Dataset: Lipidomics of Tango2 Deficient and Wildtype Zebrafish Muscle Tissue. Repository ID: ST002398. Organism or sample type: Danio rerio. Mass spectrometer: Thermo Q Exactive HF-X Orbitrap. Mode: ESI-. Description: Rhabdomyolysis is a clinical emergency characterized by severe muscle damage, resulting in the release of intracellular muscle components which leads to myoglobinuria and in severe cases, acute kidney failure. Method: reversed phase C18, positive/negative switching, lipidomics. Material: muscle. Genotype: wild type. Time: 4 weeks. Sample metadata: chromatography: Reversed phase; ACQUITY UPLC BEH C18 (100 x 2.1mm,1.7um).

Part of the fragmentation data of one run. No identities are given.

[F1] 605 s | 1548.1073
Product m/z | rel. int.
:--- | :---
140.0111 | 10
196.0378 | 7
241.2178 | 14
255.2336 | 30
259.2420 | 8
275.2007 | 5
279.2332 | 24
281.2491 | 100
301.6593 | 4
303.2335 | 99
329.2496 | 30
478.2950 | 8
764.5247 | 18
768.5577 | 4

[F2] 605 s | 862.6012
Product m/z | rel. int.
:--- | :---
60.9378 | 100
162.9272 | 50
213.0135 | 95
246.2271 | 61
264.8544 | 44
267.8648 | 45
293.9527 | 54
330.3003 | 48
367.0235 | 61
692.9133 | 52

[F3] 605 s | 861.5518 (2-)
Product m/z | rel. int.
:--- | :---
60.9352 | 47
78.9579 | 24
213.0136 | 21
241.0119 | 23
281.2488 | 100
303.6613 | 18
367.0227 | 18
684.0826 | 20
702.0764 | 34

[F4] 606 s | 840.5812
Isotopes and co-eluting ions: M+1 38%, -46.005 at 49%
Product m/z | rel. int.
:--- | :---
59.0130 | 8
60.9340 | 10
60.9372 | 10
78.9580 | 15
140.0116 | 9
168.0431 | 9
259.2436 | 8
269.2488 | 64
273.9780 | 7
277.2183 | 14
283.2442 | 9
295.2597 | 7
301.7091 | 12
303.2332 | 100
331.2654 | 11
333.2812 | 15
702.4654 | 9
780.5452 | 7

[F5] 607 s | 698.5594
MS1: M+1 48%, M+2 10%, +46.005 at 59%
Product m/z | rel. int.
:--- | :---
59.0128 | 100
60.9389 | 10
71.0129 | 45
78.0838 | 5
85.0285 | 10
89.0234 | 75
101.0233 | 41
113.0237 | 24
119.0338 | 36
172.1206 | 5
237.2237 | 11
255.2332 | 14
263.2385 | 7
270.8871 | 6
280.2658 | 21
283.8766 | 5
536.5050 | 29
547.5895 | 5

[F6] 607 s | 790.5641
Product m/z | rel. int.
:--- | :---
60.9362 | 9
78.9583 | 9
140.0112 | 10
241.2175 | 52
253.2172 | 21
255.2326 | 22
267.2344 | 7
269.2501 | 9
281.2491 | 100
285.2603 | 5
329.2498 | 63
702.0314 | 5
730.5357 | 5

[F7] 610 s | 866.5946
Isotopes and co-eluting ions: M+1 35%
Product m/z | rel. int.
:--- | :---
60.9381 | 21
60.9412 | 23
61.9556 | 10
78.9581 | 12
167.8451 | 11
168.0432 | 15
269.2487 | 80
281.2499 | 12
301.1877 | 11
329.2493 | 100
388.3386 | 11
539.6264 | 13
701.8480 | 17

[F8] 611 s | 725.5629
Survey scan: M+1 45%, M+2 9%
Product m/z | rel. int.
:--- | :---
78.9581 | 100
168.0427 | 80
277.2174 | 4
725.5628 | 40

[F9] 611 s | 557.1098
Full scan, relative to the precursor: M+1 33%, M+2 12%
Product m/z | rel. int.
:--- | :---
89.0418 | 100
93.0168 | 5
96.9917 | 6
215.1982 | 5
215.2249 | 9

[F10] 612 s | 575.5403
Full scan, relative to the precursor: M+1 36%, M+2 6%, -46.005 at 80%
Product m/z | rel. int.
:--- | :---
53.0426 | 29
60.9410 | 66
223.2066 | 28
266.2495 | 100
289.1797 | 28
422.2254 | 30
469.8938 | 27
529.5337 | 82

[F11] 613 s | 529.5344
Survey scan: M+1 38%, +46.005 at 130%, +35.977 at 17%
Product m/z | rel. int.
:--- | :---
223.2067 | 31
239.2393 | 4
240.2336 | 20
241.2182 | 14
244.2667 | 27
266.2495 | 100
270.2825 | 16
275.3096 | 5
282.2445 | 13
481.5119 | 8
497.5096 | 5
499.5265 | 8
529.5351 | 33

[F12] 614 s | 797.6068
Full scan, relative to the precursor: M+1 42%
Product m/z | rel. int.
:--- | :---
60.9398 | 6
78.9581 | 5
152.9949 | 5
241.2173 | 39
283.2654 | 9
288.2931 | 100
303.2345 | 10
702.3809 | 5
737.5820 | 7

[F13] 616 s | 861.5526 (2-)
Product m/z | rel. int.
:--- | :---
121.7058 | 17
128.7443 | 18
152.9950 | 26
213.0125 | 19
241.0090 | 75
279.2333 | 88
283.2650 | 100
341.0303 | 18
434.0231 | 36
636.7917 | 17
701.2444 | 30
1036.4720 | 23
1261.8027 | 25
1315.8051 | 24

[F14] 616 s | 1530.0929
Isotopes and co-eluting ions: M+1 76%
Product m/z | rel. int.
:--- | :---
112.6642 | 5
113.9298 | 5
140.0114 | 10
168.3595 | 6
196.0378 | 11
215.1809 | 44
215.2075 | 34
239.2388 | 6
269.2484 | 9
283.2432 | 54
327.2337 | 100
418.2732 | 11
436.2855 | 29
483.5871 | 7
746.5135 | 29
853.9021 | 7

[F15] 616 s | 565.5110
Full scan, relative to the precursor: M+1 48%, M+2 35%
Product m/z | rel. int.
:--- | :---
112.9937 | 8
178.8774 | 8
215.1646 | 26
215.1911 | 100
225.9819 | 9
273.0646 | 10
301.7037 | 18

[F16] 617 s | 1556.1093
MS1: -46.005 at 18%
Product m/z | rel. int.
:--- | :---
127.3446 | 6
140.0116 | 8
150.1664 | 6
196.0367 | 7
279.2324 | 14
283.2418 | 38
305.6711 | 6
327.2338 | 100
339.7892 | 7
436.2840 | 9
444.2885 | 16
462.2998 | 24
662.1635 | 6
709.9690 | 7
710.2111 | 7
772.5395 | 19

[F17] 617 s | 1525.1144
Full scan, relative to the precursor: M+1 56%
Product m/z | rel. int.
:--- | :---
140.0114 | 6
255.2314 | 4
279.2336 | 100
280.2368 | 26
281.2491 | 51
282.2520 | 11
327.2320 | 6
740.5291 | 6
741.5275 | 6

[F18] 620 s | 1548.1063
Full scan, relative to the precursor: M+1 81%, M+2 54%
Product m/z | rel. int.
:--- | :---
140.0116 | 12
169.7147 | 5
191.1793 | 5
196.0380 | 8
241.2165 | 5
255.2311 | 11
257.2265 | 18
269.2475 | 12
277.2173 | 7
279.2308 | 14
281.2474 | 10
283.2651 | 94
301.2177 | 100
327.2313 | 11
480.3101 | 10
624.3751 | 6
710.5066 | 15
764.5219 | 21

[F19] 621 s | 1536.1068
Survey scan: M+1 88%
Product m/z | rel. int.
:--- | :---
119.5035 | 4
140.0109 | 12
196.0367 | 7
203.1787 | 5
255.2334 | 9
257.2275 | 23
267.2315 | 10
279.2316 | 9
281.2465 | 10
283.2649 | 90
301.2178 | 100
301.7037 | 12
303.2289 | 7
480.3105 | 11
701.5964 | 6
764.5236 | 21

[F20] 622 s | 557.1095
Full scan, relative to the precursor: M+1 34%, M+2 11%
Product m/z | rel. int.
:--- | :---
89.0418 | 100
96.9918 | 4

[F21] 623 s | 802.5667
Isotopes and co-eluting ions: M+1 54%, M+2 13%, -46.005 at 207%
Product m/z | rel. int.
:--- | :---
60.9400 | 16
78.9580 | 13
117.0078 | 5
128.8488 | 6
156.0845 | 6
168.0430 | 7
253.2176 | 11
255.2338 | 74
279.2333 | 100
281.2490 | 27
283.2439 | 12
292.2181 | 6
295.2643 | 28
323.1797 | 5
327.2340 | 18
506.3288 | 7
657.0125 | 6
702.5406 | 12

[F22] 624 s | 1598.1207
Product m/z | rel. int.
:--- | :---
140.0112 | 12
196.0380 | 6
203.1805 | 5
255.2343 | 22
257.2253 | 15
281.2470 | 5
283.2649 | 100
285.2591 | 6
301.2181 | 93
301.6570 | 10
329.2506 | 18
480.3080 | 14
611.3195 | 4
701.9769 | 5
764.5237 | 26
1039.4125 | 5
1211.8247 | 4
1332.5376 | 4

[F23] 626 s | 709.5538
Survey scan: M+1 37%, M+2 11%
Product m/z | rel. int.
:--- | :---
140.0112 | 5
241.2175 | 40
288.2930 | 100

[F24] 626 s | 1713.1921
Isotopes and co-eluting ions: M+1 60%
Product m/z | rel. int.
:--- | :---
168.0435 | 10
196.9123 | 4
224.0686 | 5
229.1967 | 6
274.3956 | 4
283.2320 | 6
283.2680 | 100
284.2659 | 16
301.7090 | 9
327.1935 | 5
327.2338 | 85
328.2379 | 26
331.5748 | 4
508.3409 | 12
818.5792 | 26
819.5817 | 26
1361.5807 | 5
1637.4919 | 5

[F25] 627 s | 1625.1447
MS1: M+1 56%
Product m/z | rel. int.
:--- | :---
140.0114 | 15
210.3108 | 10
255.2343 | 52
256.2345 | 13
267.2316 | 34
268.2350 | 10
281.2498 | 93
282.2502 | 23
283.2680 | 47
285.2571 | 29
327.2308 | 33
329.2495 | 100
330.2509 | 21
478.2895 | 12
701.8971 | 10
730.5335 | 11
790.5515 | 15
791.5434 | 19

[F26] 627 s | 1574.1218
Product m/z | rel. int.
:--- | :---
140.0117 | 6
255.2336 | 10
277.2177 | 100
279.2340 | 20
281.2494 | 15
283.2650 | 44
305.2492 | 13
740.5288 | 16

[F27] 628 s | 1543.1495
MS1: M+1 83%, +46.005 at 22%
Product m/z | rel. int.
:--- | :---
241.2175 | 37
287.2852 | 5
288.2931 | 100
709.5535 | 11

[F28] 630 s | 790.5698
Product m/z | rel. int.
:--- | :---
60.9389 | 14
60.9422 | 12
78.9582 | 19
140.0114 | 11
168.0430 | 10
191.9443 | 8
196.0363 | 9
253.2175 | 9
255.2334 | 100
267.2337 | 70
281.2492 | 51
283.2688 | 43
285.2583 | 10
327.2331 | 37
329.2498 | 41
478.2987 | 8
700.2552 | 7
701.4330 | 13

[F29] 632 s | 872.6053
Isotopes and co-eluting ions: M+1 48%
Product m/z | rel. int.
:--- | :---
60.8854 | 8
78.9578 | 6
168.0429 | 6
215.1807 | 51
255.2332 | 100
349.2757 | 43
812.5941 | 6

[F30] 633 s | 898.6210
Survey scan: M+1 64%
Product m/z | rel. int.
:--- | :---
78.9581 | 5
281.2491 | 100
349.2753 | 43
701.4969 | 6

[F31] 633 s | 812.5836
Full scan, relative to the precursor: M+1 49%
Product m/z | rel. int.
:--- | :---
78.9583 | 8
168.0434 | 7
255.2332 | 100
349.2750 | 48

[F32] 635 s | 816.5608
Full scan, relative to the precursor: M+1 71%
Product m/z | rel. int.
:--- | :---
60.9386 | 7
60.9417 | 11
78.9580 | 16
124.8366 | 7
140.0113 | 13
265.2195 | 7
267.2326 | 31
269.2493 | 18
279.2328 | 44
281.2494 | 65
283.2443 | 27
307.2658 | 10
309.2805 | 100
327.2329 | 44
329.2508 | 8
445.7724 | 7
626.1765 | 7
701.5010 | 15

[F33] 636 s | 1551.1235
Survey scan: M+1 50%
Product m/z | rel. int.
:--- | :---
130.5207 | 5
140.0112 | 16
142.6049 | 5
196.0370 | 13
229.1953 | 9
255.2317 | 6
281.2455 | 9
283.2621 | 100
284.2716 | 24
301.7054 | 9
327.2333 | 71
328.2381 | 31
480.3104 | 14
493.7897 | 5
560.6841 | 5
702.0369 | 7
790.5435 | 16
791.5495 | 16

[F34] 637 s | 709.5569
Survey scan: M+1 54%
Product m/z | rel. int.
:--- | :---
60.9470 | 5
140.0113 | 5
241.2174 | 39
288.2931 | 100
301.7083 | 6

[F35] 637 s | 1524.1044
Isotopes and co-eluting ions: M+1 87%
Product m/z | rel. int.
:--- | :---
140.0119 | 11
196.0385 | 10
229.1943 | 4
283.2683 | 100
327.2335 | 84
462.2976 | 6
480.3111 | 16
585.7897 | 4
637.5341 | 4
710.0276 | 14
790.5395 | 32

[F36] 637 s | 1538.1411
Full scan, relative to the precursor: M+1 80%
Product m/z | rel. int.
:--- | :---
255.2333 | 100
281.2491 | 39
710.5099 | 4
718.5439 | 12
744.5565 | 12

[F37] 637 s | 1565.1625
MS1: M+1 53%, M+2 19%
Product m/z | rel. int.
:--- | :---
255.2049 | 4
255.2333 | 89
256.2368 | 20
281.2490 | 100
282.2524 | 26
301.7117 | 4
710.8536 | 10
744.5600 | 19
745.5661 | 12

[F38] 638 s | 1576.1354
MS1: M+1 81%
Product m/z | rel. int.
:--- | :---
114.4891 | 4
140.0116 | 16
159.5848 | 5
196.0380 | 13
229.1958 | 10
255.2309 | 12
269.2516 | 5
281.2472 | 8
283.2623 | 91
301.7087 | 16
309.2811 | 30
319.0538 | 4
327.1928 | 8
327.2333 | 100
480.3101 | 14
710.1425 | 13
790.5445 | 26
816.5601 | 5

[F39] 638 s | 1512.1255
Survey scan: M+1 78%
Product m/z | rel. int.
:--- | :---
255.2333 | 100
718.5417 | 18

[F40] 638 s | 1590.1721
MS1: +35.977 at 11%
Product m/z | rel. int.
:--- | :---
255.2332 | 27
281.2490 | 100
744.5605 | 8
770.5725 | 8

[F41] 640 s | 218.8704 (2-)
Product m/z | rel. int.
:--- | :---
60.6374 | 45
71.4777 | 28
80.0085 | 29
101.5055 | 28
174.9899 | 100
178.9922 | 52
187.1666 | 30
198.9994 | 50

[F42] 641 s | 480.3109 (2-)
Product m/z | rel. int.
:--- | :---
78.9580 | 11
196.0380 | 8
224.0694 | 9
255.2332 | 100
283.2646 | 74
480.3103 | 9

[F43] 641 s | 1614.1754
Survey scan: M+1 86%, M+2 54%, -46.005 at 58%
Product m/z | rel. int.
:--- | :---
168.0426 | 10
215.3043 | 51
215.3295 | 9
224.0686 | 6
255.2332 | 86
259.2441 | 6
281.2165 | 6
281.2491 | 100
283.2648 | 61
303.1986 | 4
303.2339 | 73
329.2487 | 5
480.3112 | 5
508.3362 | 6
597.8743 | 5
744.5586 | 28
794.5638 | 27
1212.5039 | 6

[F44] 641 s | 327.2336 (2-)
Product m/z | rel. int.
:--- | :---
59.0129 | 21
60.6729 | 6
93.0695 | 3
107.0852 | 3
111.3243 | 2
115.4497 | 3
124.8504 | 3
132.1188 | 3
135.1165 | 3
154.1998 | 3
170.0895 | 2
216.9691 | 18
229.1960 | 10
283.2434 | 37
286.9919 | 12
307.0013 | 26
309.0381 | 2
327.2329 | 100

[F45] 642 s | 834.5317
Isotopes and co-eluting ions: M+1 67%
Product m/z | rel. int.
:--- | :---
60.8963 | 5
60.8996 | 6
75.0079 | 5
78.9581 | 22
96.9688 | 5
152.9952 | 50
215.1340 | 46
281.2495 | 6
282.2538 | 7
283.2649 | 100
327.2330 | 5
419.2573 | 16
437.2697 | 10

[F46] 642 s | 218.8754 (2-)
Product m/z | rel. int.
:--- | :---
56.6922 | 25
65.3351 | 26
121.3465 | 21
126.0749 | 22
174.9897 | 100
175.0375 | 34
178.9905 | 23
198.9817 | 32
198.9998 | 24
214.3886 | 23
232.9285 | 23

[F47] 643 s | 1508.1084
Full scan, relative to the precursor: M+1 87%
Product m/z | rel. int.
:--- | :---
196.0380 | 8
203.1808 | 5
255.2322 | 6
257.2284 | 19
267.2682 | 5
281.2473 | 6
301.2180 | 100
301.6580 | 5
303.2309 | 4
329.2484 | 4
446.3029 | 7
464.3143 | 24
748.5328 | 23

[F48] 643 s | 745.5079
Product m/z | rel. int.
:--- | :---
78.9582 | 10
168.0425 | 8
255.2332 | 63
256.2367 | 36
281.2491 | 100
282.2525 | 77

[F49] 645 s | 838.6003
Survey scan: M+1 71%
Product m/z | rel. int.
:--- | :---
60.0773 | 19
60.9418 | 51
78.9581 | 40
194.2054 | 19
281.2483 | 100
283.2664 | 21
284.2722 | 20
285.2612 | 29
301.2167 | 25
301.7078 | 44
303.2335 | 24
329.2502 | 94
365.1866 | 19
436.1012 | 22
466.3366 | 25
702.4338 | 34

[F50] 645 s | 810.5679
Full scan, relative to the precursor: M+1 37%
Product m/z | rel. int.
:--- | :---
60.9412 | 5
78.9582 | 7
140.0109 | 7
281.2492 | 48
283.2654 | 5
349.2755 | 100

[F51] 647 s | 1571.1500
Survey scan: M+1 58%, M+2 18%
Product m/z | rel. int.
:--- | :---
140.0109 | 4
255.2339 | 13
281.2493 | 35
282.2522 | 8
349.2755 | 100
350.2790 | 34
811.5720 | 5

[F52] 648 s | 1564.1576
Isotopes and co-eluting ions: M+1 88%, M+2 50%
Product m/z | rel. int.
:--- | :---
224.0692 | 6
255.2336 | 75
269.2473 | 9
279.2309 | 13
281.2492 | 100
283.2621 | 11
302.7998 | 4
329.2477 | 12
436.9510 | 5
710.3648 | 14
744.5485 | 21
770.5848 | 4

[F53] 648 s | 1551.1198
Product m/z | rel. int.
:--- | :---
140.0120 | 19
270.3542 | 14
281.2468 | 31
283.2675 | 100
283.9277 | 15
284.2679 | 32
327.2316 | 68
328.2355 | 26
373.1757 | 16
480.3140 | 17
701.7794 | 21
1091.5219 | 18

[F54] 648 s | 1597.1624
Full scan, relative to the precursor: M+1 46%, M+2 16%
Product m/z | rel. int.
:--- | :---
255.2316 | 6
281.2492 | 36
282.2534 | 8
349.2753 | 100
350.2787 | 31
810.5626 | 7
811.5724 | 5

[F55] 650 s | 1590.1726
Product m/z | rel. int.
:--- | :---
111.0560 | 5
168.0437 | 7
224.0703 | 7
253.2139 | 5
255.2334 | 53
279.2333 | 94
281.2168 | 6
281.2490 | 100
283.2378 | 4
283.2650 | 44
439.1502 | 4
702.1047 | 5
744.5605 | 21
770.5740 | 25
1031.6337 | 5

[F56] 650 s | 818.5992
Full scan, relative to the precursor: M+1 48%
Product m/z | rel. int.
:--- | :---
60.9387 | 7
60.9420 | 7
78.9579 | 8
168.0431 | 4
241.2175 | 5
269.2491 | 96
281.2493 | 100
283.2655 | 17
294.1109 | 5
303.2353 | 4
309.2820 | 15
327.2344 | 8
329.2497 | 13
336.2314 | 4
702.0746 | 7
758.5769 | 7
778.7828 | 4

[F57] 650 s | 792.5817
Product m/z | rel. int.
:--- | :---
60.9401 | 13
78.9580 | 16
140.0111 | 12
196.0372 | 9
255.2334 | 81
269.2495 | 100
283.2649 | 68
284.2684 | 7
285.2609 | 7
303.2337 | 53
309.2802 | 39
329.2492 | 62
347.2621 | 9
384.8839 | 7
440.1518 | 7
596.9532 | 7
701.8717 | 9
707.5126 | 7

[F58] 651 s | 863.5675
Product m/z | rel. int.
:--- | :---
60.9388 | 54
60.9420 | 100
87.0776 | 38
213.0151 | 92
353.6508 | 45
435.0191 | 49
523.9871 | 47
816.0367 | 45

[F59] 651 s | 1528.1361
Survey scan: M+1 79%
Product m/z | rel. int.
:--- | :---
281.2491 | 100
283.2651 | 5
303.2337 | 5
742.5403 | 7

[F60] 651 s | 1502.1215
Product m/z | rel. int.
:--- | :---
140.0114 | 5
255.2335 | 47
281.2491 | 100
716.5252 | 9
